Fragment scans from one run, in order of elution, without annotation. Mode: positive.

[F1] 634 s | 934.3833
| Mass | rel. int. |
| ----- | ----- |
| 934.3779 | 1000 |
| 630.9212 | 31 |
| 629.9194 | 360 |
| 628.9149 | 32 |
| 614.8972 | 16 |
| 613.8894 | 185 |
| 612.8856 | 15 |

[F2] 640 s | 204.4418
| Mass | rel. int. |
| ----- | ----- |
| 187.0962 | 272 |
| 187.0625 | 38 |
| 186.9951 | 614 |
| 185.9754 | 49 |
| 174.1279 | 31 |
| 169.9669 | 1000 |
| 169.0846 | 434 |
| 163.9668 | 66 |
| 162.9655 | 30 |
| 162.9205 | 20 |
| 151.0767 | 103 |
| 149.0249 | 39 |
| 144.0548 | 33 |
| 144.0328 | 33 |
| 143.9608 | 62 |
| 141.0925 | 68 |
| 131.9610 | 43 |
| 127.9558 | 492 |
| 123.0793 | 203 |
| 109.0647 | 33 |
| 105.0701 | 65 |
| 103.9561 | 308 |
| 102.9685 | 60 |
| 95.0929 | 23 |
| 95.0851 | 47 |
| 85.9444 | 48 |
| 81.0730 | 52 |
| 79.0543 | 46 |
| 77.0392 | 28 |
| 62.9304 | 68 |

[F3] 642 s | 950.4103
| Mass | rel. int. |
| ----- | ----- |
| 950.4068 | 1000 |
| 646.9495 | 37 |
| 645.9462 | 414 |
| 644.9404 | 35 |
| 614.8937 | 18 |
| 613.8905 | 197 |
| 612.8853 | 19 |

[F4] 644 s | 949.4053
| Mass | rel. int. |
| ----- | ----- |
| 949.4016 | 1000 |
| 946.3575 | 8 |
| 645.9484 | 125 |
| 644.9442 | 238 |
| 643.9321 | 15 |
| 613.8900 | 67 |
| 612.8860 | 108 |
| 611.8727 | 6 |

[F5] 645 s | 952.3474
| Mass | rel. int. |
| ----- | ----- |
| 935.6666 | 91 |
| 935.5457 | 114 |
| 905.6415 | 397 |
| 892.5338 | 67 |
| 887.6009 | 155 |
| 875.6459 | 55 |
| 875.5883 | 440 |
| 872.1336 | 66 |
| 845.5933 | 43 |
| 845.5502 | 1000 |
| 709.3868 | 40 |
| 648.9585 | 85 |
| 647.9619 | 729 |
| 646.9480 | 459 |
| 646.9254 | 95 |
| 645.9536 | 203 |
| 635.3479 | 75 |
| 621.2943 | 449 |
| 615.9060 | 300 |
| 614.9013 | 378 |
| 613.8894 | 92 |
| 593.2636 | 127 |

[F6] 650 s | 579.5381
| Mass | rel. int. |
| ----- | ----- |
| 579.5341 | 189 |
| 301.1407 | 1000 |

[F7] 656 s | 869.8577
| Mass | rel. int. |
| ----- | ----- |
| 582.5424 | 806 |
| 581.5404 | 1000 |
| 580.5367 | 561 |
| 579.5347 | 133 |

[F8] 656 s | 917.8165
| Mass | rel. int. |
| ----- | ----- |
| 917.8239 | 1000 |
| 899.7869 | 132 |
| 899.7380 | 153 |
| 857.8088 | 111 |
| 857.7312 | 83 |
| 857.7128 | 33 |
| 845.6926 | 22 |
| 827.6703 | 253 |
| 827.6406 | 85 |
| 822.4406 | 11 |
| 799.6504 | 11 |
| 799.6224 | 32 |
| 613.8821 | 175 |
| 612.9025 | 19 |
| 575.3735 | 62 |
| 323.1016 | 41 |
| 295.0673 | 26 |
| 69.0471 | 100 |

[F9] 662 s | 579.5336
| Mass | rel. int. |
| ----- | ----- |
| 579.5325 | 286 |
| 301.1405 | 1000 |

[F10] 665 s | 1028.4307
| Mass | rel. int. |
| ----- | ----- |
| 1028.4327 | 1000 |
| 903.3587 | 30 |
| 761.0226 | 99 |
| 760.0185 | 37 |
| 636.9460 | 36 |
| 635.9386 | 617 |
| 634.9340 | 399 |
| 633.9305 | 27 |
| 617.9321 | 17 |

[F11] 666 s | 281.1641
| Mass | rel. int. |
| ----- | ----- |
| 281.1637 | 240 |
| 207.0882 | 174 |
| 206.0887 | 105 |
| 205.0866 | 35 |
| 151.0279 | 1000 |
| 150.0260 | 914 |
| 149.0226 | 479 |
| 123.0349 | 24 |
| 122.0340 | 35 |
| 121.0258 | 34 |

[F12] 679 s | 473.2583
| Mass | rel. int. |
| ----- | ----- |
| 473.2645 | 1000 |
| 456.3283 | 23 |
| 456.2454 | 35 |
| 415.2737 | 55 |
| 414.2849 | 33 |
| 414.2547 | 22 |
| 413.2639 | 561 |
| 413.2298 | 22 |
| 413.1710 | 33 |
| 413.0376 | 77 |
| 412.9960 | 33 |
| 412.8827 | 22 |
| 301.1377 | 191 |
| 226.9960 | 41 |
| 195.0585 | 15 |
| 88.1137 | 60 |
| 82.9459 | 15 |
| 59.0631 | 102 |

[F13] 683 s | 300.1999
| Mass | rel. int. |
| ----- | ----- |
| 300.1984 | 910 |
| 283.2719 | 533 |
| 283.2523 | 167 |
| 283.1829 | 1000 |
| 283.1484 | 150 |
| 265.2600 | 290 |
| 265.2242 | 339 |
| 265.1969 | 484 |
| 247.1709 | 140 |
| 244.0692 | 77 |
| 240.0381 | 138 |
| 240.0086 | 77 |
| 239.9966 | 138 |
| 197.9491 | 209 |
| 167.9991 | 116 |
| 166.9917 | 77 |
| 135.1160 | 138 |
| 133.0824 | 103 |
| 114.9621 | 212 |
| 102.1264 | 140 |
| 95.0872 | 29 |
| 88.1207 | 167 |

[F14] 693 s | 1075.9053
| Mass | rel. int. |
| ----- | ----- |
| 1075.9137 | 1000 |
| 1058.8892 | 87 |
| 1040.8810 | 37 |
| 1028.8386 | 301 |
| 1027.8444 | 20 |
| 998.7950 | 328 |
| 997.7532 | 7 |
| 774.5298 | 7 |
| 758.5417 | 52 |
| 757.5634 | 8 |
| 757.5339 | 9 |
| 685.4373 | 31 |
| 506.2672 | 25 |
| 505.2632 | 25 |
| 252.9846 | 11 |

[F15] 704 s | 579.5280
| Mass | rel. int. |
| ----- | ----- |
| 579.5323 | 103 |
| 301.1405 | 1000 |

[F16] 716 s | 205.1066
| Mass | rel. int. |
| ----- | ----- |
| 187.9946 | 30 |
| 186.9911 | 34 |
| 170.9671 | 37 |
| 169.9649 | 46 |
| 163.9677 | 501 |
| 150.9491 | 23 |
| 149.0227 | 1000 |
| 127.9549 | 29 |
| 122.9409 | 149 |
| 121.0290 | 64 |
| 119.9778 | 93 |
| 78.9520 | 51 |
| 65.0396 | 21 |
| 63.9308 | 44 |

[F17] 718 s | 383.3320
| Mass | rel. int. |
| ----- | ----- |
| 383.3293 | 1000 |
| 301.1399 | 844 |

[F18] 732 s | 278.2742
| Mass | rel. int. |
| ----- | ----- |
| 261.2430 | 60 |
| 243.1173 | 30 |
| 218.0685 | 186 |
| 218.0330 | 98 |
| 217.9628 | 31 |
| 205.0866 | 567 |
| 200.9688 | 23 |
| 158.0115 | 1000 |
| 149.0224 | 956 |
| 121.0312 | 21 |
| 98.9754 | 336 |

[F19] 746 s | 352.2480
| Mass | rel. int. |
| ----- | ----- |
| 352.2477 | 579 |
| 335.2128 | 21 |
| 279.0908 | 21 |
| 74.0981 | 1000 |

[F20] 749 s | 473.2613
| Mass | rel. int. |
| ----- | ----- |
| 473.2610 | 1000 |
| 456.3400 | 24 |
| 415.2640 | 26 |
| 414.2914 | 14 |
| 414.2695 | 39 |
| 413.2684 | 485 |
| 413.1664 | 12 |
| 413.0645 | 24 |
| 413.0487 | 15 |
| 412.8982 | 57 |
| 378.9223 | 20 |
| 376.8246 | 12 |
| 371.1707 | 17 |
| 357.1529 | 13 |
| 357.1370 | 11 |
| 352.8616 | 21 |
| 301.1382 | 36 |
| 289.0125 | 10 |
| 269.0765 | 10 |
| 226.9948 | 11 |
| 195.0692 | 21 |
| 88.1135 | 10 |
| 59.0637 | 117 |

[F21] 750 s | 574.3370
| Mass | rel. int. |
| ----- | ----- |
| 574.3434 | 77 |
| 296.1835 | 42 |
| 279.1582 | 1000 |
| 205.0856 | 352 |
| 149.0231 | 429 |

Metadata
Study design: Huh-7 (HuH-7 Lok) hepatoma cells with stable overexpression or shRNA knockdown of NAFLD-associated genes (GCKR, PPP1R3B, TM6SF2) were lipid-starved and loaded with oleic acid. Untargeted lipidomics compares each modified line with its vector or non-targeting control.
Run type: standard
Method: positive mode QTOF lipidomics
Material: lipid standard mixture
Data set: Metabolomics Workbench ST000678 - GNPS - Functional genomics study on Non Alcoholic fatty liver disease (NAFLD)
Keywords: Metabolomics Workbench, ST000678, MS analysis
